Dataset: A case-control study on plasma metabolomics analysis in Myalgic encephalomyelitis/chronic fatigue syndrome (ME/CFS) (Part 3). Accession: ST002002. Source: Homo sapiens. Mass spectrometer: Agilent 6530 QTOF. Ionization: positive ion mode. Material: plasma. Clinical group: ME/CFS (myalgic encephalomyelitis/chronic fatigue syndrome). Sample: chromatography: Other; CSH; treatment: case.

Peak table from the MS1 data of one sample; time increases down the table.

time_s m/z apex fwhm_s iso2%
705 189.162 2.5e3 3 -
705 825.773 2.4e3 10 -
706 745.626 8.8e3 7 -
706 663.453 7.9e3 9 -
706 386.375 5.8e3 6 -
706 864.837 5.6e3 4 -
706 381.283 5.4e3 22 -
706 903.528 4.6e3 5 -
706 230.140 3.8e3 17 -
706 271.239 2.5e3 3 -
706 906.527 2.4e3 5 -
706 796.781 7.6e3 12 -
706 368.268 6.0e3 8 -
706 920.864 4.6e3 6 -
706 465.377 3.3e3 14 -
706 494.410 3.2e3 6 -
706 890.853 2.9e3 6 -
706 916.865 2.6e3 2 -
707 382.293 2.4e3 5 -
707 960.844 3.5e3 2 -
707 946.877 3.5e3 7 -
707 1431.352 3.4e3 2 57
707 353.249 2.8e3 17 -
707 323.197 2.7e3 11 -
708 453.229 5.0e3 12 -
708 275.276 3.6e3 48 -
708 338.230 2.6e3 12 -
708 908.861 8.6e3 7 -
708 267.257 5.2e3 4 -
708 910.868 2.8e3 7 -
708 544.925 2.3e3 10 -
709 435.317 4.6e3 5 -
709 300.145 4.5e3 8 -
709 752.565 3.9e3 64 -
709 138.128 3.9e3 9 -
709 782.764 3.1e3 14 -
709 992.947 2.7e3 2 -
709 269.251 2.4e3 6 -
709 383.357 2.9e3 4 -
709 258.100 2.8e3 7 -
709 440.217 2.7e3 13 -
710 136.070 3.1e3 5 -
710 436.332 2.6e3 5 -
710 368.422 2.4e3 4 -
710 283.264 2.3e3 5 -
710 738.712 4.5e3 4 32
710 275.279 2.6e3 4 -
711 550.629 3.5e3 11 -
711 196.864 3.1e3 26 -
711 390.280 2.9e3 4 -
711 314.776 2.5e3 8 -
711 1004.953 8.1e3 4 45
711 302.142 3.3e3 2 -
711 987.915 3.1e3 3 -
711 303.306 2.9e3 2 -
711 414.274 2.7e3 4 -
711 338.091 2.4e3 13 -
712 764.575 1.1e4 57 -
712 1018.973 5.2e3 3 28
712 909.866 5.1e3 7 -
712 978.940 4.8e3 6 -
712 992.956 3.2e3 6 -
712 134.098 3.2e3 16 -
712 560.948 3.1e3 8 -
712 450.355 2.6e3 7 -
712 1030.969 6.6e3 4 41
712 1044.985 4.4e3 5 -
712 258.818 3.0e3 6 -
712 822.802 2.8e3 7 -
713 197.177 9.8e3 21 -
713 480.397 7.0e3 3 -
713 936.891 5.0e3 8 -
713 188.055 3.7e3 11 -
713 797.782 3.0e3 10 -
713 254.825 2.5e3 9 -
713 876.801 2.3e3 27 -
713 199.173 4.2e3 14 -
714 986.909 4.5e3 5 -
714 242.122 3.6e3 10 -
714 1056.984 2.9e3 6 -
714 426.197 2.8e3 9 -
714 765.578 6.0e3 106 -
714 283.262 2.5e3 7 -
715 944.898 2.7e3 5 -
715 545.930 2.5e3 19 -
716 918.879 4.0e3 3 -
716 302.146 3.4e3 4 -
716 962.927 3.2e3 2 -
716 254.821 3.1e3 9 -
716 426.203 2.9e3 12 -
716 666.620 2.7e3 11 -
716 323.198 2.6e3 3 -
716 945.900 2.4e3 3 -
717 950.914 2.7e3 4 -
717 948.892 2.7e3 5 -
717 198.862 2.4e3 15 -
717 606.974 4.3e3 13 -
717 550.624 3.6e3 23 -
717 778.594 3.0e3 17 -
717 924.007 2.9e3 13 -
717 824.778 2.8e3 10 -
718 753.725 3.9e3 10 -
718 520.885 3.7e3 18 -
718 1075.925 2.6e3 4 -
718 187.059 4.7e3 12 -
718 283.259 2.7e3 5 -
719 269.251 3.4e3 6 -
719 195.124 3.1e3 4 -
719 607.976 2.6e3 10 -
720 962.911 9.7e3 3 41
720 988.925 8.0e3 3 49
720 1032.980 5.7e3 3 -
720 1058.999 5.5e3 3 48
720 937.895 3.7e3 4 -
720 1048.003 3.5e3 4 -
720 1047.002 3.3e3 5 -
720 303.308 3.0e3 19 -
720 1006.968 2.6e3 6 -
720 578.936 2.3e3 10 -
720 167.152 2.4e3 6 -
720 1020.981 2.3e3 6 -
721 242.224 5.3e3 22 -
721 256.820 4.0e3 20 -
722 946.900 3.2e3 5 -
722 390.280 3.2e3 4 -
722 199.175 3.1e3 2 -
722 269.249 3.1e3 3 -
722 947.909 3.8e3 3 -
722 876.798 2.8e3 13 -
722 972.904 2.6e3 4 -
722 350.308 2.5e3 9 -
722 506.417 2.3e3 5 -
723 853.802 4.0e3 9 -
723 950.909 4.0e3 16 -
723 229.105 2.6e3 5 -
724 435.321 5.4e3 51 -
724 265.144 3.2e3 17 -
724 895.852 2.6e3 9 -
725 990.941 4.2e3 3 -
725 269.252 3.1e3 2 -
725 1016.965 2.9e3 7 -
725 393.289 2.7e3 3 -
725 666.629 2.7e3 9 -
725 195.222 2.6e3 20 -
725 1032.867 3.1e3 5 -
726 228.105 6.3e3 22 -
726 550.625 4.2e3 11 -
726 281.164 4.1e3 9 -
726 300.144 3.9e3 2 -
726 894.845 3.5e3 17 -
726 965.929 2.4e3 4 -
726 824.769 4.8e3 12 -
726 195.122 2.7e3 19 -
726 295.066 2.4e3 4 -
727 235.237 2.9e3 7 -
727 978.941 2.4e3 7 -
727 370.356 3.2e3 7 -
727 269.248 3.2e3 2 -
727 666.617 2.9e3 11 -
727 167.152 2.6e3 12 -
728 852.800 8.0e3 11 24
728 922.878 5.0e3 16 30
728 895.848 3.0e3 6 -
728 937.891 2.4e3 6 -
728 778.599 3.3e3 4 -
729 300.149 3.3e3 4 -
730 880.831 6.0e3 13 -
730 393.287 3.1e3 2 -
730 1135.054 2.4e3 3 -
730 267.254 9.4e3 52 -
730 1074.913 7.5e3 6 58
730 122.122 3.0e3 7 -
731 494.408 3.6e3 36 -
731 329.242 2.7e3 3 -
731 258.099 2.5e3 9 -
731 506.418 2.4e3 10 -
731 537.906 2.3e3 4 -
731 198.861 2.4e3 9 -
732 144.174 1.0e4 54 -
732 352.247 9.4e3 38 -
732 136.069 3.0e3 4 -
732 186.992 2.7e3 13 -
732 481.399 2.5e3 3 -
732 725.697 2.4e3 11 -
732 135.084 7.1e3 52 -
732 1163.083 4.0e3 3 -
732 748.039 3.1e3 62 -
733 1340.007 2.5e3 7 -
733 1348.119 2.5e3 3 -
733 281.165 4.4e3 7 -
733 269.252 3.2e3 4 -
733 159.029 3.1e3 18 -
733 209.237 2.4e3 4 -
733 303.310 2.3e3 4 -
734 548.927 4.3e3 53 -
734 536.911 2.5e3 41 -
734 413.271 2.4e3 4 -
734 138.126 4.1e3 13 -
734 465.378 3.1e3 9 -
734 353.251 3.1e3 23 -
734 518.886 2.8e3 39 -
735 303.305 2.8e3 4 -
735 406.259 2.5e3 5 -
735 473.364 2.4e3 5 -
735 1191.102 3.4e3 3 -
736 520.884 5.5e3 31 -
736 1275.088 5.0e3 10 82
736 550.632 3.0e3 7 -
736 524.882 2.7e3 23 -
737 381.282 6.5e3 41 -
737 393.291 3.6e3 12 -
737 778.597 3.4e3 7 -
737 122.119 2.9e3 3 -
737 283.261 2.8e3 20 -
737 590.954 2.6e3 5 -
738 524.876 2.3e3 4 -
738 254.242 6.2e3 40 -
738 1389.172 4.3e3 17 -
738 393.285 3.4e3 5 -
738 578.942 3.3e3 32 -
738 607.973 2.9e3 18 -
738 160.085 2.5e3 5 -
738 344.231 2.4e3 7 -
738 1503.265 2.3e3 20 -
739 1101.065 9.5e3 2 33
739 1072.016 7.7e3 3 34
739 1049.961 6.8e3 2 -
739 1087.046 6.0e3 3 -
739 406.254 2.4e3 7 -
740 263.266 2.7e3 17 -
740 924.012 3.6e3 19 -
740 323.199 2.5e3 4 -
741 134.100 2.7e3 27 -
741 269.251 3.7e3 15 -
741 136.065 3.1e3 7 -
741 1188.999 3.0e3 4 -
741 1348.134 2.8e3 14 -
742 300.287 3.6e3 5 -
742 593.956 3.4e3 37 -
742 146.070 2.9e3 24 -
742 275.276 2.4e3 14 -
742 1391.176 4.4e3 18 30
742 465.381 2.3e3 4 -
743 315.234 2.7e3 5 -
744 249.251 4.1e3 4 -
744 242.118 2.5e3 4 -
744 252.227 6.6e3 43 -
744 329.243 2.4e3 5 -
745 1504.260 2.4e3 18 -
746 408.251 2.5e3 7 -
746 242.224 6.5e3 24 -
746 369.346 3.7e3 4 -
746 465.377 3.5e3 13 -
746 778.607 3.0e3 5 -
746 229.111 3.0e3 8 -
747 255.236 9.0e3 52 -
747 532.901 8.7e3 49 -
747 524.881 3.1e3 19 -
747 256.820 3.0e3 27 -
747 1462.215 2.4e3 20 -
747 338.233 2.5e3 4 -
748 124.088 7.2e3 10 -
748 368.270 5.6e3 33 -
748 135.083 5.5e3 5 -
748 167.153 3.3e3 6 -
748 229.105 2.7e3 6 -
748 390.278 2.6e3 2 -
749 281.164 4.6e3 9 -
749 471.369 2.3e3 8 -
749 300.145 6.2e3 27 -
749 138.126 4.0e3 17 -
750 436.322 2.5e3 3 -
750 390.287 3.2e3 2 -
750 303.303 3.1e3 8 -
750 323.197 2.9e3 10 -
750 1505.265 2.3e3 10 -
751 238.211 7.3e3 39 -
751 413.266 4.1e3 27 -
751 134.098 3.1e3 11 -
751 159.028 2.7e3 14 -
752 300.287 3.4e3 7 -
752 269.249 3.1e3 12 -
753 146.071 3.9e3 7 -
753 393.289 3.4e3 9 -
753 303.308 2.5e3 4 -
753 390.282 3.4e3 3 -
753 138.908 2.8e3 14 -
754 242.225 5.8e3 8 -
754 315.230 3.0e3 9 -
755 124.091 6.4e3 11 -
755 778.600 3.4e3 12 -
755 182.141 2.3e3 10 -
755 464.373 7.6e3 64 -
756 393.292 3.0e3 3 -
756 473.375 2.8e3 5 -
756 229.108 2.8e3 5 -
756 136.068 2.6e3 4 -
756 592.957 7.6e3 44 -
757 533.905 5.2e3 50 -
757 508.865 2.8e3 20 -
757 606.974 5.6e3 37 -
757 544.923 3.1e3 34 -
757 501.405 2.9e3 4 -
758 506.419 8.4e3 5 -
758 535.911 6.2e3 52 -
758 263.268 3.4e3 4 -
758 360.358 3.0e3 4 -
758 408.159 3.0e3 6 -
758 522.602 2.9e3 4 -
758 422.169 2.9e3 4 -
758 390.287 2.9e3 12 -
758 175.216 2.5e3 12 -
758 579.938 2.3e3 4 -
758 547.926 1.1e4 52 -
758 249.252 7.0e3 4 -
758 534.451 5.4e3 2 -
758 284.328 3.9e3 3 -
758 473.369 3.0e3 3 -
758 515.421 2.4e3 2 -
759 559.949 1.0e4 4 -
759 332.329 8.5e3 3 -
759 134.103 6.4e3 3 -
759 153.137 5.8e3 33 -
759 235.236 5.7e3 4 -
759 369.425 5.2e3 3 -
759 545.933 4.2e3 4 -
759 346.308 3.9e3 2 -
759 150.092 8.6e3 3 -
759 217.105 8.5e3 4 -
759 195.125 5.5e3 6 -
759 668.616 4.6e3 4 -
759 304.301 4.2e3 2 -
759 247.168 4.1e3 2 -
759 696.648 3.7e3 3 -
759 430.388 3.1e3 2 -
760 317.116 4.7e3 3 -
760 226.952 2.9e3 1 -
760 258.104 8.6e3 1 -
760 214.089 6.5e3 9 -
760 217.109 4.4e3 5 -
760 126.108 2.9e3 4 -
761 138.126 7.5e3 29 -
761 218.122 3.7e3 13 -
761 302.143 3.0e3 7 -
761 275.279 3.0e3 4 -
761 162.119 2.3e3 3 -
762 165.111 3.6e3 7 -
762 280.163 4.9e3 6 -
762 352.107 3.6e3 25 -
762 144.120 2.3e3 6 -
763 338.092 9.2e3 22 -
763 125.101 8.7e3 4 -
763 411.181 3.9e3 11 -
764 224.131 4.2e3 5 -
764 136.067 2.4e3 5 -
765 255.232 5.2e3 9 -
765 256.169 2.6e3 5 -
765 230.141 4.9e3 7 -
767 224.127 3.2e3 8 -
767 205.187 3.0e3 10 -
767 140.073 2.6e3 10 -
767 151.098 5.7e3 9 -
767 551.625 2.4e3 3 -
768 236.167 8.1e3 10 -
768 258.099 6.6e3 33 -
768 419.317 2.5e3 5 -
768 301.146 5.0e3 6 -
768 283.260 3.5e3 6 -
769 166.098 5.3e3 3 -
769 258.104 5.0e3 6 -
769 368.423 2.7e3 10 -
770 167.106 2.4e3 2 -
770 259.104 2.5e3 4 -
770 454.233 2.4e3 2 -
771 150.110 2.4e3 9 -
771 123.083 2.3e3 13 -
771 283.263 4.5e3 11 -
771 173.078 2.5e3 6 -
771 240.223 2.3e3 4 -
772 146.981 3.5e3 6 -
772 151.095 4.9e3 12 -
772 136.071 3.5e3 15 -
772 256.173 3.4e3 6 -
772 139.055 2.7e3 4 -
773 303.308 7.1e3 34 -
773 426.201 4.9e3 11 -
773 228.106 4.4e3 10 -
773 130.102 3.2e3 3 -
773 228.203 2.5e3 6 -
774 179.124 2.4e3 4 -
775 167.013 9.1e3 51 -
775 214.089 5.0e3 6 -
775 280.161 4.3e3 19 -
775 140.075 2.5e3 6 -
776 239.149 5.8e3 23 -
776 162.115 3.6e3 14 -
777 255.232 3.5e3 3 -
777 222.115 2.5e3 2 -
778 167.098 2.9e3 3 -
778 256.177 2.8e3 3 -
